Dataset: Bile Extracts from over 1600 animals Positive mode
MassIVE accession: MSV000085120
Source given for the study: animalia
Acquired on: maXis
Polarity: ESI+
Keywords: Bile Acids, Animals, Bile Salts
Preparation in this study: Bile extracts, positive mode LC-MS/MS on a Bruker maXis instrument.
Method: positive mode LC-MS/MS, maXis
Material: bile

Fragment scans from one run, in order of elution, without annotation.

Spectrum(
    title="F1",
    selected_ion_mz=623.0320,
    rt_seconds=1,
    msms={125.9924: 4, 204.9757: 4, 269.9368: 4, 274.9334: 4, 287.9464: 6, 289.9426: 9, 290.9288: 4, 291.9397: 6, 329.9584: 5, 331.9526: 14, 333.9508: 4, 351.9599: 10, 353.9545: 5, 373.9634: 5, 391.9744: 4, 393.9700: 25, 395.9649: 5, 413.9779: 14, 415.9710: 14, 455.9872: 20, 457.9796: 6, 475.9917: 23, 477.9894: 40, 478.9891: 6, 540.0071: 100, 541.0103: 13, 558.0177: 32, 559.0197: 4, 623.0328: 96}
)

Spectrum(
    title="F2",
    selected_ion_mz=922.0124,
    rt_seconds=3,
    msms={284.0182: 4, 922.0118: 100}
)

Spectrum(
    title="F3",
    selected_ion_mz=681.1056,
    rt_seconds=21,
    msms={130.0858: 11, 147.1192: 9, 174.8908: 5, 175.0442: 5, 201.9390: 4, 203.9313: 5, 212.8423: 6, 214.0154: 5, 219.0357: 5, 235.0628: 5, 254.0582: 5, 267.9764: 5, 285.9197: 5, 285.9760: 7, 304.1659: 4, 305.9103: 5, 314.0892: 11, 315.0920: 11, 329.1536: 5, 330.0536: 5, 332.0767: 5, 373.0596: 5, 374.0736: 5, 393.9738: 6, 457.1107: 5, 465.1470: 5, 478.0020: 5, 540.0129: 8, 558.0393: 5, 621.8874: 10, 622.0281: 100, 622.9805: 7, 623.0338: 21, 665.1825: 5}
)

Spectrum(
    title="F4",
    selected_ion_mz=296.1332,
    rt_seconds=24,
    msms={98.0640: 10, 100.0436: 14, 103.0533: 17, 114.0615: 10, 120.0841: 100, 121.0692: 11, 121.0862: 34, 123.0440: 32, 124.0451: 16, 125.0561: 12, 126.0620: 25, 129.0628: 8, 131.0506: 9, 138.0613: 10, 139.0367: 14, 140.0766: 13, 149.0651: 11, 150.0572: 37, 156.0660: 7, 158.0823: 15, 166.0686: 9, 166.0907: 48, 168.0343: 7, 168.0670: 34, 182.0832: 7, 183.0484: 7, 186.0757: 52, 204.0907: 49, 210.0875: 7, 219.1173: 8, 222.0993: 11, 246.0955: 10, 252.1385: 9, 263.1072: 8, 278.1290: 9, 294.0775: 8}
)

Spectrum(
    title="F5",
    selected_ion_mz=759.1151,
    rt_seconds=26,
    msms={121.0666: 53, 122.0715: 3, 138.0923: 7, 139.0954: 2, 140.0845: 4, 175.1203: 1, 477.9939: 1, 540.0087: 4, 558.0106: 1, 622.0297: 100, 623.0281: 16, 624.0316: 3}
)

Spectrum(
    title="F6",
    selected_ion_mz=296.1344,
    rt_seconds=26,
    msms={101.0604: 4, 103.0524: 7, 107.0555: 2, 110.0661: 3, 117.0828: 2, 120.0827: 100, 121.0855: 13, 124.0951: 4, 126.0619: 4, 128.0703: 3, 129.0695: 3, 131.0475: 2, 136.0750: 3, 137.0456: 2, 138.0586: 3, 140.0744: 5, 141.0830: 2, 144.0729: 2, 149.0660: 5, 151.0424: 3, 152.0342: 2, 152.0615: 2, 158.0866: 3, 163.0436: 3, 164.1127: 2, 166.0609: 3, 166.0897: 21, 167.0952: 4, 168.0672: 3, 180.0802: 3, 186.0786: 9, 191.1314: 2, 200.1125: 2, 204.0883: 8, 208.1081: 3, 210.0857: 3}
)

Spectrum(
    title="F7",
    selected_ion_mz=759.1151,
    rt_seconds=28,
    msms={120.0871: 1, 121.0667: 43, 122.0712: 8, 138.0956: 5, 140.0831: 2, 175.1236: 3, 209.1082: 2, 256.0213: 1, 256.0540: 1, 262.1269: 1, 263.9960: 2, 273.0117: 1, 289.0678: 2, 291.0733: 1, 342.0141: 1, 381.0294: 1, 383.0305: 1, 437.0749: 2, 457.9978: 1, 469.1747: 1, 477.9973: 2, 481.0914: 2, 483.1074: 2, 539.9954: 5, 618.1990: 1, 621.8255: 2, 622.0294: 100, 622.8619: 1, 622.9418: 2, 623.0360: 17, 624.0352: 3}
)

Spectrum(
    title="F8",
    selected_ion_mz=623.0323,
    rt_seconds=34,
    msms={125.9936: 5, 269.9384: 4, 287.9472: 4, 289.9448: 7, 290.9284: 4, 291.9385: 6, 311.9497: 4, 329.9533: 5, 331.9548: 13, 333.9418: 4, 351.9608: 8, 352.9439: 3, 353.9574: 8, 354.9422: 3, 371.9659: 3, 373.9625: 5, 391.9744: 4, 393.9705: 25, 395.9703: 6, 411.9787: 4, 413.9766: 15, 415.9715: 17, 455.9871: 18, 457.9861: 7, 475.9913: 25, 477.9901: 35, 478.9822: 6, 494.0048: 3, 540.0066: 100, 541.0076: 14, 558.0154: 31, 559.0136: 3, 623.0316: 90}
)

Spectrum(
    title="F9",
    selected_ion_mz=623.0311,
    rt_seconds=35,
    msms={204.9738: 3, 245.9368: 3, 269.9373: 4, 274.9280: 3, 287.9491: 5, 289.9448: 9, 290.9250: 5, 309.9562: 3, 331.9542: 11, 333.9473: 6, 349.9627: 3, 351.9572: 9, 352.9455: 4, 353.9578: 4, 373.9615: 4, 391.9736: 3, 393.9685: 26, 395.9690: 3, 413.9775: 14, 415.9725: 15, 416.9618: 3, 455.9851: 20, 457.9822: 7, 475.9943: 22, 477.9886: 36, 478.9851: 5, 540.0054: 100, 541.0060: 12, 558.0145: 30, 559.0201: 5, 623.0316: 83}
)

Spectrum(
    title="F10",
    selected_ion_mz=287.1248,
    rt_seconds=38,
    msms={98.0645: 5, 100.0778: 5, 109.1036: 5, 112.1170: 5, 116.0782: 10, 120.0755: 7, 122.0642: 10, 127.0466: 5, 128.0772: 10, 144.0236: 7, 144.0679: 100, 146.0737: 5, 152.0758: 7, 154.0670: 7, 157.1084: 6, 164.0766: 5, 166.0815: 5, 172.1063: 9, 176.0391: 6, 177.0940: 7, 179.1124: 6, 181.0989: 8, 182.1142: 5, 193.1144: 5, 196.1324: 5, 208.1117: 5, 211.1286: 5, 212.0618: 6, 212.1051: 5, 223.0378: 5, 225.1192: 5, 240.1300: 5, 241.1472: 5, 253.1520: 5, 271.1306: 6, 285.1682: 5}
)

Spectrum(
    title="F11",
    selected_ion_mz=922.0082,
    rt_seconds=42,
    msms={363.1152: 4, 526.1682: 4, 565.1340: 4, 922.0109: 100}
)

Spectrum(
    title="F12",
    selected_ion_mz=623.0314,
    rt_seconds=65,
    msms={125.9941: 4, 204.9735: 4, 245.9368: 4, 269.9391: 4, 287.9484: 6, 289.9431: 7, 290.9270: 5, 291.9385: 5, 329.9603: 6, 331.9530: 11, 333.9503: 5, 351.9587: 10, 352.9465: 4, 353.9537: 5, 373.9647: 4, 391.9741: 4, 393.9694: 24, 395.9629: 5, 413.9748: 15, 415.9719: 14, 455.9874: 20, 457.9817: 8, 475.9937: 26, 477.9886: 39, 478.9782: 6, 540.0070: 100, 541.0085: 11, 558.0181: 37, 559.0228: 5, 623.0321: 96}
)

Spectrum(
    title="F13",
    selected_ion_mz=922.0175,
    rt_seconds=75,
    msms={227.0761: 4, 235.0846: 4, 301.0602: 5, 306.0235: 4, 366.0650: 4, 463.0099: 4, 723.1429: 4, 922.0128: 100}
)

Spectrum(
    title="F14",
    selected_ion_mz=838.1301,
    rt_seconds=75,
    msms={144.0835: 36, 158.0842: 4, 217.0942: 30, 219.0988: 4, 220.1020: 4, 306.1016: 4, 540.0066: 8, 586.2263: 4, 620.1652: 4, 621.7534: 5, 621.9051: 5, 622.0291: 100, 623.0258: 18}
)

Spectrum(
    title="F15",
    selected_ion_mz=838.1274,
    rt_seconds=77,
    msms={144.0845: 38, 145.0861: 4, 158.9775: 2, 182.1196: 2, 188.0758: 2, 217.0977: 29, 218.0973: 5, 357.0656: 2, 455.9831: 2, 539.9696: 2, 540.0219: 2, 598.5052: 2, 621.8553: 2, 621.8926: 4, 622.0309: 100, 622.9781: 7, 623.0336: 11, 624.0321: 4}
)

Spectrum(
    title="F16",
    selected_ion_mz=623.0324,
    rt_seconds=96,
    msms={125.9945: 4, 204.9771: 4, 245.9370: 3, 269.9318: 4, 287.9475: 5, 289.9436: 7, 291.9399: 4, 311.9467: 4, 329.9599: 4, 331.9539: 14, 333.9496: 5, 349.9641: 4, 351.9618: 10, 352.9459: 4, 353.9554: 4, 373.9629: 5, 393.9698: 25, 395.9671: 5, 413.9739: 16, 415.9707: 14, 455.9858: 21, 457.9824: 7, 475.9930: 27, 477.9899: 41, 478.9862: 4, 540.0054: 100, 541.0024: 12, 558.0162: 36, 559.0220: 5, 623.0309: 93}
)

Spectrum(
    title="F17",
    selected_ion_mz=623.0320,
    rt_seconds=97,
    msms={125.9933: 3, 269.9362: 3, 274.9335: 3, 287.9488: 5, 289.9416: 7, 290.9282: 4, 291.9372: 4, 329.9594: 4, 331.9543: 10, 333.9506: 4, 351.9610: 9, 352.9451: 4, 353.9524: 6, 371.9682: 3, 373.9632: 6, 391.9729: 3, 393.9702: 23, 395.9685: 5, 413.9780: 14, 415.9732: 14, 455.9858: 19, 457.9847: 7, 475.9918: 23, 477.9898: 42, 478.9850: 5, 540.0049: 100, 541.0109: 14, 558.0182: 32, 559.0225: 4, 623.0319: 89}
)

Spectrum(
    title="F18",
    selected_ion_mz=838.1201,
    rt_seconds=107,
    msms={144.0359: 2, 144.0828: 38, 145.0815: 3, 187.0390: 2, 217.0530: 4, 217.0968: 47, 218.0648: 6, 218.0992: 16, 378.0657: 2, 399.1212: 2, 622.0273: 100, 622.8072: 2, 623.0262: 18, 624.0091: 4, 624.0456: 6}
)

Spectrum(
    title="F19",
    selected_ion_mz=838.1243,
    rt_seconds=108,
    msms={144.0808: 30, 145.0843: 2, 146.0832: 2, 171.0927: 4, 217.0543: 2, 217.0993: 41, 218.0921: 7, 225.0185: 2, 250.9314: 2, 395.9332: 2, 417.1341: 2, 540.0115: 2, 541.0179: 2, 621.7092: 3, 622.0301: 100, 623.0131: 14, 643.9913: 3, 705.9841: 2}
)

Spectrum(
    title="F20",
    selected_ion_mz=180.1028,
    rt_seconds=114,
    msms={95.0603: 2, 103.0573: 61, 104.0568: 6, 117.0752: 2, 118.0701: 4, 120.0827: 100, 121.0689: 15, 121.0842: 10, 122.0768: 2, 163.1258: 2}
)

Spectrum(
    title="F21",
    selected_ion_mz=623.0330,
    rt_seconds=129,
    msms={125.9911: 3, 269.9348: 4, 287.9460: 4, 289.9451: 7, 290.9305: 5, 291.9401: 5, 311.9492: 4, 329.9589: 4, 331.9541: 11, 333.9477: 4, 349.9641: 4, 351.9593: 8, 352.9442: 4, 353.9519: 5, 373.9652: 4, 393.9702: 23, 395.9668: 4, 413.9770: 14, 415.9706: 13, 416.9608: 4, 455.9877: 21, 457.9800: 6, 475.9936: 23, 477.9881: 36, 478.9904: 4, 540.0067: 100, 541.0082: 13, 558.0165: 31, 559.0181: 5, 623.0323: 85}
)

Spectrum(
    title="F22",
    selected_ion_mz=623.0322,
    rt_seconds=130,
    msms={125.9954: 4, 245.9386: 3, 269.9405: 5, 274.9342: 4, 287.9481: 6, 289.9460: 7, 290.9231: 4, 291.9391: 5, 309.9530: 4, 331.9536: 12, 333.9471: 4, 349.9638: 4, 351.9590: 11, 352.9465: 4, 353.9550: 4, 373.9643: 4, 393.9706: 24, 395.9655: 5, 413.9762: 17, 415.9741: 14, 416.9574: 4, 455.9873: 23, 457.9844: 7, 475.9946: 27, 477.9902: 41, 478.9866: 5, 540.0062: 100, 541.0101: 15, 558.0169: 35, 559.0182: 4, 623.0332: 98}
)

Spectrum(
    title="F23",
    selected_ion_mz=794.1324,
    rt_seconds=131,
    msms={143.0733: 5, 144.0833: 100, 145.0869: 8, 173.1075: 71, 174.1113: 7, 622.0430: 19, 677.9873: 5}
)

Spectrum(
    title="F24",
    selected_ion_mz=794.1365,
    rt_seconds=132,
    msms={104.1092: 5, 144.0531: 7, 144.0836: 100, 145.0898: 9, 173.1037: 34, 174.0799: 6, 174.1070: 6, 200.0904: 5, 392.1321: 4, 602.0063: 5, 622.0383: 16, 762.8925: 4}
)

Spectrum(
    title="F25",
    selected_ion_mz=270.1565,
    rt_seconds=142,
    msms={108.0455: 5, 121.0710: 17, 132.0858: 11, 139.0509: 5, 155.0895: 5, 158.0978: 7, 162.1096: 5, 177.0986: 5, 180.0916: 9, 195.1416: 5, 208.1016: 7, 209.1010: 9, 223.1464: 5, 226.1209: 6, 227.1016: 6, 240.1254: 8, 251.1140: 5, 253.1145: 14, 255.1425: 7, 268.1443: 26, 270.1592: 100}
)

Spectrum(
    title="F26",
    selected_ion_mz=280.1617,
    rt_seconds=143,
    msms={96.0772: 5, 97.0652: 7, 103.0604: 6, 114.0425: 5, 117.0759: 7, 120.0800: 9, 123.0181: 6, 140.0869: 5, 149.0262: 9, 154.0826: 6, 160.0841: 7, 163.1246: 6, 166.1004: 5, 168.0983: 6, 173.0827: 5, 174.0615: 6, 178.0749: 15, 182.0902: 7, 182.1298: 100, 183.1365: 10, 191.0746: 14, 193.1242: 6, 201.0897: 6, 203.1090: 5, 205.1024: 7, 215.1164: 7, 217.1019: 6, 218.1107: 8, 219.0582: 5, 233.1118: 5, 233.1353: 7, 237.0909: 6, 238.1672: 5, 239.1124: 5, 251.0887: 6, 254.0892: 6}
)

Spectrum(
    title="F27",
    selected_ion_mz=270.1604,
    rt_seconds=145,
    msms={120.0603: 2, 120.0833: 5, 121.0613: 2, 121.0920: 3, 132.0775: 2, 136.0774: 3, 140.0865: 4, 141.0690: 3, 148.0774: 3, 157.0721: 3, 161.0814: 3, 166.0578: 3, 166.0875: 3, 186.0931: 3, 187.0645: 2, 193.1077: 2, 195.1205: 4, 196.1127: 3, 197.1398: 3, 199.1230: 3, 205.0390: 3, 205.1330: 2, 209.1071: 3, 211.1049: 3, 214.0858: 2, 222.1174: 2, 225.1427: 2, 227.0996: 3, 229.0592: 3, 235.1512: 3, 236.1033: 2, 240.1146: 3, 251.1218: 4, 268.0744: 3, 268.1416: 17, 270.1581: 100}
)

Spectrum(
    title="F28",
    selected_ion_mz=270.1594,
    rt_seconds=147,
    msms={111.0521: 2, 114.0756: 2, 114.0977: 2, 132.0829: 2, 135.0893: 2, 141.0723: 3, 152.0868: 2, 161.0772: 2, 166.0861: 2, 173.1088: 2, 175.0967: 3, 176.1177: 2, 177.1083: 2, 180.1172: 2, 185.0741: 2, 185.0973: 2, 200.1163: 2, 213.0905: 2, 214.1016: 3, 216.1170: 2, 226.0992: 3, 227.1435: 2, 228.1022: 5, 229.0916: 2, 237.0998: 3, 240.1145: 3, 241.1046: 3, 242.1266: 3, 251.1129: 2, 252.1160: 2, 254.1324: 2, 255.1026: 2, 255.1394: 3, 268.0889: 4, 268.1464: 10, 270.1595: 100}
)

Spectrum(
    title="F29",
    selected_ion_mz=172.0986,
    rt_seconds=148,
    msms={103.0590: 8, 114.0937: 7, 115.0574: 17, 117.0652: 9, 130.0458: 9, 133.0585: 6, 143.0754: 16, 144.0378: 6, 144.0576: 15, 144.0838: 100, 145.0429: 6, 145.0874: 10, 161.0514: 5, 170.0920: 7}
)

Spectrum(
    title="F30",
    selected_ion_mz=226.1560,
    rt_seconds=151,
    msms={113.1007: 46, 114.1044: 45, 124.0856: 23, 152.0856: 23, 153.0732: 22, 153.1483: 38, 164.1155: 36, 166.1218: 24, 178.0920: 25, 181.0784: 23, 182.0786: 26, 184.0717: 63, 186.0902: 23, 192.0890: 32, 192.1146: 23, 194.1299: 100, 195.1090: 21, 201.0545: 23, 206.1154: 23}
)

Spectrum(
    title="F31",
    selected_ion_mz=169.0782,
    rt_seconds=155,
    msms={115.0300: 2, 115.0572: 22, 116.0614: 3, 140.0515: 5, 142.0664: 7, 169.0768: 100}
)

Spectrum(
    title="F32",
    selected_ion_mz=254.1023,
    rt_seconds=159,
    msms={95.0294: 18, 97.1077: 18, 110.0776: 20, 121.0709: 39, 125.0708: 21, 128.0636: 26, 137.0397: 17, 137.1095: 100, 140.0763: 17, 144.0946: 19, 148.0344: 20, 148.0753: 18, 149.0811: 17, 152.0771: 17, 160.0750: 21, 164.1309: 22, 166.0989: 24, 175.1031: 17, 183.0877: 17, 190.0562: 21, 190.0997: 63, 193.1449: 18, 195.0822: 31, 196.0904: 25, 204.1077: 19, 207.0932: 23, 208.1105: 60, 209.1268: 20, 210.1065: 18, 211.1220: 22, 213.1347: 18, 222.1261: 46, 237.0942: 20, 238.1341: 19, 241.1134: 20, 252.1743: 27}
)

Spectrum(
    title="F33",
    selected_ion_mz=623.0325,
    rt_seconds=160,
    msms={245.9380: 4, 269.9387: 5, 289.9421: 8, 291.9421: 4, 311.9484: 4, 329.9576: 4, 331.9525: 12, 333.9507: 5, 349.9632: 4, 351.9587: 9, 352.9454: 5, 353.9559: 4, 373.9681: 4, 393.9699: 23, 395.9639: 5, 413.9769: 18, 415.9693: 14, 455.9858: 20, 457.9832: 5, 475.9918: 21, 477.9858: 37, 478.9816: 6, 540.0057: 99, 541.0089: 13, 558.0184: 32, 559.0231: 5, 623.0314: 100}
)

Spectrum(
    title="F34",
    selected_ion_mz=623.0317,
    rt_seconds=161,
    msms={125.9937: 4, 168.0050: 3, 204.9736: 4, 245.9373: 3, 247.9323: 4, 269.9381: 5, 274.9329: 4, 287.9478: 5, 289.9445: 9, 290.9293: 6, 291.9349: 4, 309.9505: 3, 311.9460: 4, 329.9603: 5, 331.9555: 11, 333.9507: 5, 349.9637: 3, 351.9612: 9, 352.9452: 4, 353.9532: 5, 371.9686: 3, 373.9655: 4, 393.9713: 24, 395.9668: 4, 413.9785: 16, 415.9700: 14, 455.9845: 19, 457.9844: 6, 475.9927: 22, 477.9869: 35, 478.9842: 5, 540.0062: 100, 541.0065: 12, 558.0167: 30, 559.0220: 5, 623.0319: 82}
)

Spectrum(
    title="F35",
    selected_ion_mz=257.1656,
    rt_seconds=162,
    msms={112.0778: 4, 117.0684: 4, 121.0666: 38, 122.0716: 11, 126.0735: 3, 127.0684: 4, 134.0569: 3, 135.0701: 3, 137.1097: 100, 138.0853: 3, 138.1113: 16, 140.0714: 6, 144.0978: 4, 147.0752: 5, 149.1135: 3, 151.1234: 3, 152.0589: 3, 166.0329: 3, 166.0935: 4, 179.1077: 3, 181.0812: 3, 181.1208: 3, 182.0535: 3, 195.0384: 3, 196.1105: 4, 197.1022: 3, 197.1275: 5, 200.1250: 3, 209.0546: 3, 209.1175: 6, 212.1132: 4, 224.1422: 6, 226.1544: 6, 238.0971: 3, 255.1239: 21, 257.1644: 83}
)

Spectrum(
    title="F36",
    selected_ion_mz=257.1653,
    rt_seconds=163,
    msms={103.0601: 3, 114.0479: 3, 114.0708: 6, 121.0411: 5, 121.0690: 44, 122.0657: 4, 122.0837: 3, 128.0617: 3, 130.0921: 3, 137.1100: 100, 138.1103: 11, 140.0726: 5, 144.0830: 3, 145.0229: 3, 154.0666: 3, 165.0832: 3, 166.1071: 3, 171.1027: 4, 182.0533: 3, 182.0899: 10, 183.1171: 3, 190.0614: 3, 197.0985: 3, 198.0900: 4, 198.1303: 5, 200.1254: 5, 208.1055: 3, 211.0958: 5, 214.0868: 4, 224.1417: 4, 226.1069: 3, 226.1523: 5, 228.1194: 3, 239.0972: 3, 255.1272: 5, 257.1654: 63}
)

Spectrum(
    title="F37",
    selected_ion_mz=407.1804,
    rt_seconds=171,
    msms={162.0944: 3, 176.0671: 4, 182.1219: 3, 193.0031: 5, 199.0908: 4, 205.0960: 4, 206.0826: 4, 213.0965: 9, 218.1019: 4, 227.1068: 4, 228.0912: 7, 231.1127: 5, 232.1202: 4, 241.0973: 6, 245.1358: 8, 255.1122: 4, 257.0941: 4, 258.1137: 5, 259.0817: 4, 259.1105: 5, 272.1157: 8, 273.1287: 11, 274.1068: 4, 283.0891: 5, 283.1144: 5, 287.0916: 4, 296.1327: 4, 301.1182: 9, 319.1269: 6, 347.0513: 4, 347.1227: 100, 348.1288: 21, 349.1319: 6, 365.1381: 9, 405.2054: 4, 407.1807: 19}
)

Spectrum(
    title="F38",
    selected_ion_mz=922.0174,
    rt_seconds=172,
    msms={187.1025: 5, 379.2521: 5, 421.1429: 5, 545.5597: 6, 591.3203: 6, 602.2452: 5, 622.0294: 11, 634.8052: 6, 658.1552: 5, 682.0961: 6, 715.2939: 6, 756.5545: 8, 922.0198: 100}
)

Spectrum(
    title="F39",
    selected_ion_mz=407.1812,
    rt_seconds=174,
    msms={120.0865: 6, 144.0801: 7, 175.1252: 6, 203.0483: 5, 204.0802: 8, 205.0659: 5, 205.0995: 5, 210.0795: 6, 213.1045: 6, 218.0826: 5, 227.0828: 6, 227.1224: 11, 231.1142: 9, 238.0772: 11, 240.0907: 8, 241.0889: 9, 245.1248: 8, 255.1163: 23, 256.1055: 8, 260.1614: 6, 271.1097: 5, 272.1222: 7, 273.1281: 15, 274.1353: 9, 282.0863: 5, 283.0997: 8, 284.1155: 6, 301.1253: 11, 317.0915: 5, 319.1229: 8, 321.1301: 6, 347.1241: 100, 348.1266: 19, 365.1296: 9, 389.1651: 9, 407.1855: 18}
)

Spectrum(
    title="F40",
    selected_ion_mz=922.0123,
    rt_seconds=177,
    msms={268.1630: 5, 497.5944: 5, 545.8896: 5, 554.1086: 5, 622.0034: 5, 758.6559: 5, 790.0062: 5, 922.0147: 100}
)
